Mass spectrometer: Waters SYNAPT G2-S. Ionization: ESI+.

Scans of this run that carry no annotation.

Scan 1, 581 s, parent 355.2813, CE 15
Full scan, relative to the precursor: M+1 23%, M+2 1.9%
Dominant (> 50 %) | 355.282
Minor (5–20 %) | 185.084 250.252 260.784
Trace (≤ 5 %) | 123.081 134.098 155.874 170.945 189.113 232.810 305.161 312.031 313.224 319.163 321.257 341.107 341.862 352.309

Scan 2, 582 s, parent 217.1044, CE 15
Dominant (> 50 %) | 105.047 115.053 134.047 135.104 156.080 161.108 175.054 177.114 204.079
Major (20–50 %) | 145.075 160.111 161.094 175.099 203.085 217.106

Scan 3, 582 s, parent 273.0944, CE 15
Dominant (> 50 %) | 111.001 146.071 151.098 158.080 158.090 159.104 180.078 216.119 232.179
Major (20–50 %) | 141.072 159.194 171.118 176.121 182.089 196.060 215.109 234.102 247.129

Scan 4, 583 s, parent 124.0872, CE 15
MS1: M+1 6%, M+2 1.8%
Dominant (> 50 %) | 100.984 104.501 111.599 119.223 124.085
Major (20–50 %) | 101.486 110.346 111.123 111.409 118.206 119.581 120.386 122.168

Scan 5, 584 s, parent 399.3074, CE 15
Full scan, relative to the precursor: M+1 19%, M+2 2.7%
Dominant (> 50 %) | 399.308
Minor (5–20 %) | 283.263
Trace (≤ 5 %) | 128.954 190.121 195.118 251.079 254.142 271.116 276.908 287.197 296.289 319.221 339.764 341.113 358.151 359.105 359.226 365.244

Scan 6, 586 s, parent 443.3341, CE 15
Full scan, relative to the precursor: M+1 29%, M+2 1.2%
Dominant (> 50 %) | 200.861 443.337
Major (20–50 %) | 137.131 172.037 186.913 226.951 247.089 319.166 372.230 376.318 377.183 378.730 397.205
Minor (5–20 %) | 119.050 184.888 192.006 311.297 385.271

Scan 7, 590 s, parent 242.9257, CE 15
Dominant (> 50 %) | 185.181 190.121 202.136 239.143
Major (20–50 %) | 124.089 128.062 129.044 130.065 145.075 148.088 160.964 162.084 178.124 178.147 186.102 188.117 205.965

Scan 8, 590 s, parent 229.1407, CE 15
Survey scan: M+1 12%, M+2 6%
Dominant (> 50 %) | 117.059 118.064 122.084 143.005 146.097 149.070 172.108 175.095 184.088 187.119 188.127 201.112
Major (20–50 %) | 132.080 146.951 174.103 190.098 191.153 215.109

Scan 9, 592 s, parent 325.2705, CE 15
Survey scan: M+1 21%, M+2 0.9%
Dominant (> 50 %) | 321.904 325.267 325.273
Major (20–50 %) | 176.081 182.010 208.916 213.872 225.138 225.808 227.067 241.065 244.098 268.266 277.161 284.247 285.111 286.817 298.227

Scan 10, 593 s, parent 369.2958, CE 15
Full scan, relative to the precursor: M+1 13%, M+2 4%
Dominant (> 50 %) | 369.298
Minor (5–20 %) | 186.908 216.837 218.833 313.166 316.081 327.225 328.155 339.083 354.335 354.969
Trace (≤ 5 %) | 121.914 173.031 297.180

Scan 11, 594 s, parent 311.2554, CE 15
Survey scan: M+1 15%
Dominant (> 50 %) | 117.071 211.111 216.960 229.136 240.104 266.126
Major (20–50 %) | 146.003 198.126 255.185

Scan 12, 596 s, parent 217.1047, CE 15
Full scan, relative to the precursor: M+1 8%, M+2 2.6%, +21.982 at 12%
Dominant (> 50 %) | 160.082 217.106
Major (20–50 %) | 105.128 115.969 134.085 145.072 147.080 148.999 157.972 158.073 158.106 162.125 168.905 174.082 175.116 195.825 204.106 217.101

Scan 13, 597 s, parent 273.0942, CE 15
Dominant (> 50 %) | 106.075 140.020 149.069 150.076 150.878 173.127 208.115 217.103 234.139
Major (20–50 %) | 107.922 148.080 181.091 186.076 219.151 268.755

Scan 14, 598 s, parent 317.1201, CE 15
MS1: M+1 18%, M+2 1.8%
Dominant (> 50 %) | 317.116
Major (20–50 %) | 121.026 121.088 136.075 171.080 184.890 199.133 259.200
Minor (5–20 %) | 188.147 189.101 206.155 215.089 220.089 231.151 260.103 276.143 301.921

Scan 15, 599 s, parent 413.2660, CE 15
Dominant (> 50 %) | 184.789 413.265
Major (20–50 %) | 164.033 170.949 179.213 184.976 199.145 234.122 243.734 273.103 294.205 300.993 301.143 315.137 358.436 367.006 367.241 372.731

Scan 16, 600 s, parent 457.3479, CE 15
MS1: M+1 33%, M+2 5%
Dominant (> 50 %) | 457.350
Trace (≤ 5 %) | 128.168 159.028 184.890 186.886 204.989 249.857 264.858 283.262 289.954 290.051 307.959 366.423 374.007 394.129 411.749 422.259 446.678

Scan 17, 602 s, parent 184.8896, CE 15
Dominant (> 50 %) | 139.085 162.047 171.093 172.086
Major (20–50 %) | 111.079 129.070 149.025 171.063

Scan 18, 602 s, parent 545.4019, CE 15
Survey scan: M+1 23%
Dominant (> 50 %) | 142.941 216.843 242.922 324.664 350.855 432.997 457.548 474.432 503.280 541.245 545.403
Major (20–50 %) | 122.926 123.136 196.906 216.836 225.010 307.250 485.739

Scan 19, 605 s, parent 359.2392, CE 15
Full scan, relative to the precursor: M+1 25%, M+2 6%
Dominant (> 50 %) | 359.240
Minor (5–20 %) | 225.009
Trace (≤ 5 %) | 102.958 119.087 125.080 129.044 165.069 185.059 186.061 217.099 232.104 240.262 245.018 293.252 303.164 304.371 318.191

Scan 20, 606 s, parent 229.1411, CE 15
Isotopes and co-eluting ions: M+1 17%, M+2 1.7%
Dominant (> 50 %) | 145.077 147.081 147.087 148.085 148.091 149.071 174.127 186.101
Major (20–50 %) | 105.045 116.050 118.063 149.090 150.076 170.998 172.117 174.104 187.125 213.113

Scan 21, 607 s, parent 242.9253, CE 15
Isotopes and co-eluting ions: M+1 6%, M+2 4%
Dominant (> 50 %) | 117.047 133.052 133.078 145.076 161.105 164.039 171.091 175.076 202.127
Major (20–50 %) | 117.059 120.083 136.117 147.093 159.095 160.087 186.089 193.089 219.094

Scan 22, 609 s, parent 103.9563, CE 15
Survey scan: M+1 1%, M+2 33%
Dominant (> 50 %) | 104.209

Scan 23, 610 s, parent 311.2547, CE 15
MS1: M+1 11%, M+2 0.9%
Dominant (> 50 %) | 117.054 165.051 187.786 198.077 198.126 200.107 215.080 220.089 255.084 269.266 291.006 311.258

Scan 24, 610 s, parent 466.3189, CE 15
Dominant (> 50 %) | 232.810 275.006 429.330
Major (20–50 %) | 244.925 263.031 322.869 430.813 435.832 440.359 450.145 466.322

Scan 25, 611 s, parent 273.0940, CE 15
Dominant (> 50 %) | 102.090 105.854 117.100 152.008 160.088 171.842 181.922 199.121 238.277 247.738 249.172 255.156 255.915 258.228
Major (20–50 %) | 106.863 197.775 198.991 212.186

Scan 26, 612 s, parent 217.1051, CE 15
Dominant (> 50 %) | 109.077 137.088 148.060 151.024 159.094 160.074 161.104 183.872 194.135
Major (20–50 %) | 107.060 113.020 149.013 160.088 173.133 177.087 177.116 179.134 183.083

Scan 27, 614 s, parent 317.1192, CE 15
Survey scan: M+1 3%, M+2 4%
Dominant (> 50 %) | 148.087 179.157 184.887 184.982 217.131 257.142 317.115

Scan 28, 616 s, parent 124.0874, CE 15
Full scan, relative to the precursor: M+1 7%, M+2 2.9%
Dominant (> 50 %) | 112.044 117.130 124.086

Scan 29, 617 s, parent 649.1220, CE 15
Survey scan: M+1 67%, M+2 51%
Dominant (> 50 %) | 649.126
Major (20–50 %) | 106.950 447.843
Minor (5–20 %) | 174.935 229.176 242.927 279.208 307.185 425.475 434.918 445.290 447.866 468.802 471.910 547.753 575.130 603.153 603.465

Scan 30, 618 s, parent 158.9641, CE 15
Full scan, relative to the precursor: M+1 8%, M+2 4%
Dominant (> 50 %) | 100.075 120.055 122.079 143.063 146.084
Major (20–50 %) | 119.068 133.053 143.077

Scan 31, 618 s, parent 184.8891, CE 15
Dominant (> 50 %) | 118.066 132.068 147.093 157.085 159.090

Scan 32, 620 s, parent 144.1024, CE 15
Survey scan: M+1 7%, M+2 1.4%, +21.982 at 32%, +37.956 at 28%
Dominant (> 50 %) | 104.040 104.051 115.968 117.071 144.099
Major (20–50 %) | 113.879 114.117 118.065 127.951 142.061

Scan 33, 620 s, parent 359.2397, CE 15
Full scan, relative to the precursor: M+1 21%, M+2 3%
Dominant (> 50 %) | 359.238
Minor (5–20 %) | 113.020 356.980
Trace (≤ 5 %) | 119.087 147.103 188.209 200.777 215.120 224.029 259.193 268.298 269.974 281.198 300.922 315.158 315.274 318.788 332.039

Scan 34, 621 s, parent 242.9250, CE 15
Dominant (> 50 %) | 105.047 112.087 132.065 132.081 157.085 178.226 187.060 187.123 191.156 200.146 217.111 226.214 227.122 228.092 241.082

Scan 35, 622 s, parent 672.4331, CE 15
Dominant (> 50 %) | 109.027 122.926 299.944 330.812 334.160 387.243 420.755 423.158 434.692 436.168 437.188 558.656 559.968 629.400
Major (20–50 %) | 234.099 334.885 524.774 595.958

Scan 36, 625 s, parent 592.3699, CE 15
Dominant (> 50 %) | 184.890 274.129 285.090 298.362 306.943 456.537 486.089 515.694 562.375
Major (20–50 %) | 157.038 186.936 252.876 324.101 364.707 465.044 475.242 506.854 566.535

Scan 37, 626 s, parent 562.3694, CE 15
Dominant (> 50 %) | 562.363
Major (20–50 %) | 122.925
Minor (5–20 %) | 191.028 198.871 213.115 232.897 267.994 301.177 320.225 356.192 393.308 415.256 415.748 432.044 456.203 505.745 523.291 560.081

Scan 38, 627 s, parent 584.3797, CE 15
Dominant (> 50 %) | 177.990 248.826 266.966 274.975 292.221 310.222 311.781
Major (20–50 %) | 242.927 307.763 342.315 344.056 375.084 380.860 381.959 450.178 498.582 516.260 542.281

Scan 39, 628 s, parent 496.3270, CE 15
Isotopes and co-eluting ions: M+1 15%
Dominant (> 50 %) | 496.327
Minor (5–20 %) | 113.081 117.089 194.951 203.998 221.833 276.042 297.231 298.264 328.855 336.326 372.311 415.708 444.406 453.902 467.136 483.336 494.255

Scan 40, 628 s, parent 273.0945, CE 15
Dominant (> 50 %) | 128.900 141.070 156.147 162.052 180.081 186.211 203.094 215.118 230.140 233.180 234.179 252.218 265.925
Major (20–50 %) | 101.886 106.065 183.095 199.988 216.148

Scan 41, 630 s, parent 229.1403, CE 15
Dominant (> 50 %) | 132.069 132.085 133.087 147.092 148.086 162.089 186.108
Major (20–50 %) | 102.955 104.053 156.053 156.068 158.096 174.099 174.103 190.122 213.110

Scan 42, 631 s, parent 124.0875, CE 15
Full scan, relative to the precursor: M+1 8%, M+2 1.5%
Dominant (> 50 %) | 100.914 101.131 101.904 124.091
Major (20–50 %) | 124.085

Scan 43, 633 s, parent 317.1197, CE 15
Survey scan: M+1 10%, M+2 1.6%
Dominant (> 50 %) | 168.083 184.892 199.133 317.118
Major (20–50 %) | 152.946 185.095 202.882 222.071 278.081 288.153

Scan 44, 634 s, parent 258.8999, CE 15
Dominant (> 50 %) | 131.068 132.058 159.119 200.109 216.033
Major (20–50 %) | 127.053 133.072 135.088 145.066 148.112 159.089 159.102 177.115 179.117 184.985 188.118 200.095

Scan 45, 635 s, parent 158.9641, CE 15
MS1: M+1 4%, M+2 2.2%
Dominant (> 50 %) | 115.054 122.087 132.066 145.077 157.063 157.090
Major (20–50 %) | 119.070 122.115 135.079 146.086

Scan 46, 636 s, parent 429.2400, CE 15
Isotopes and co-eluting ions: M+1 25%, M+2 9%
Dominant (> 50 %) | 117.014 158.965 311.288 311.299 317.939 369.318 393.095 417.351
Major (20–50 %) | 159.971 226.946 238.999 300.194 312.300 362.087 363.058 409.441 417.409 429.240

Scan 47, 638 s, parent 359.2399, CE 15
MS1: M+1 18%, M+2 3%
Dominant (> 50 %) | 359.239
Minor (5–20 %) | 190.122 268.302 289.151 326.257
Trace (≤ 5 %) | 164.922 184.076 234.808 271.169 275.163 305.170 318.291 334.303 346.906 347.326

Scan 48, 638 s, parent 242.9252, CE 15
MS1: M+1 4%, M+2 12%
Dominant (> 50 %) | 117.060 118.064 124.087 134.105 147.117 161.111 176.143
Major (20–50 %) | 116.108 124.092 145.100 146.074 159.094 206.166 218.080 226.134

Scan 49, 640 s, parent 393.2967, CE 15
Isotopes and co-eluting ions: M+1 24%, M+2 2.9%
Dominant (> 50 %) | 231.252 366.265
Major (20–50 %) | 171.853 190.021 242.057 279.838 282.111 304.379 330.346 393.292 393.301
Minor (5–20 %) | 186.885 241.037 337.085

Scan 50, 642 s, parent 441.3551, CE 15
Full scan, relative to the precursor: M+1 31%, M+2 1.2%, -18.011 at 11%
Dominant (> 50 %) | 149.014 177.110 307.029 366.149 366.305
Major (20–50 %) | 239.004 284.292 309.080 374.055

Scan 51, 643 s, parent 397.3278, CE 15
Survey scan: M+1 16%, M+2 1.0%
Dominant (> 50 %) | 149.098 218.097 290.822 296.105
Major (20–50 %) | 200.869

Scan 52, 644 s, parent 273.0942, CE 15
Dominant (> 50 %) | 108.858 109.020 143.086 185.232 186.831 196.212 197.115 203.184 222.968 238.052 240.726 249.186 258.242
Major (20–50 %) | 108.082 111.867 116.060 124.985 241.197

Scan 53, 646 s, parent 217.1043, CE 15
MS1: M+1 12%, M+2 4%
Dominant (> 50 %) | 119.073 135.053 135.093 137.106 151.032 176.120 205.074 217.104
Major (20–50 %) | 101.042 118.042 120.081 123.047 136.090 143.049 161.117 174.089 177.008 201.114

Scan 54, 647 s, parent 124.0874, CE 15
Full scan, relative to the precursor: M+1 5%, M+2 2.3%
Dominant (> 50 %) | 124.089
Major (20–50 %) | 100.124 104.013 104.955 106.026
Minor (5–20 %) | 104.893 117.910

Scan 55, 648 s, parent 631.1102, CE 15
Dominant (> 50 %) | 631.107
Major (20–50 %) | 122.925 258.900 302.254 405.969
Minor (5–20 %) | 122.922 158.967 184.893 226.954 460.397 496.554 503.445 506.421 521.393 547.649 548.008 580.404 599.815

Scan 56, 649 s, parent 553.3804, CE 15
Dominant (> 50 %) | 553.377
Major (20–50 %) | 282.818 305.028 324.862
Minor (5–20 %) | 158.962 216.837 218.998 243.119 300.351 331.214 436.895 477.814 484.052 521.897 527.399 537.427 538.217 550.467

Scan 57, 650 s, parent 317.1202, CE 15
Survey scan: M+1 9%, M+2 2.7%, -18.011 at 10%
Dominant (> 50 %) | 184.108 317.119
Major (20–50 %) | 201.127 215.130 245.121 248.146 277.151

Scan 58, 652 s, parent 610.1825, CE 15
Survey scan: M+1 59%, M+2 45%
Dominant (> 50 %) | 355.069
Major (20–50 %) | 221.084 267.000 281.051 357.067 400.984
Minor (5–20 %) | 147.065 149.045 265.018 266.995 267.997 268.996 282.052 326.963 356.064 356.074 401.979 610.183

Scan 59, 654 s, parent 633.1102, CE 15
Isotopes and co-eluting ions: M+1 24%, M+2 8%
Dominant (> 50 %) | 633.112
Major (20–50 %) | 562.228
Minor (5–20 %) | 112.899 139.916 216.920 248.200 294.811 301.141 353.899 402.453 415.332 506.091 506.853 513.342 513.706 525.252 531.900 587.792

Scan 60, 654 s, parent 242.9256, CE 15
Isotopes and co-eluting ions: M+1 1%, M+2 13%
Dominant (> 50 %) | 114.092 119.064 168.075 187.075 202.139
Major (20–50 %) | 106.067 107.062 115.053 115.058 121.075 156.064 162.080 168.084 178.083 192.236 201.115 215.165 227.154
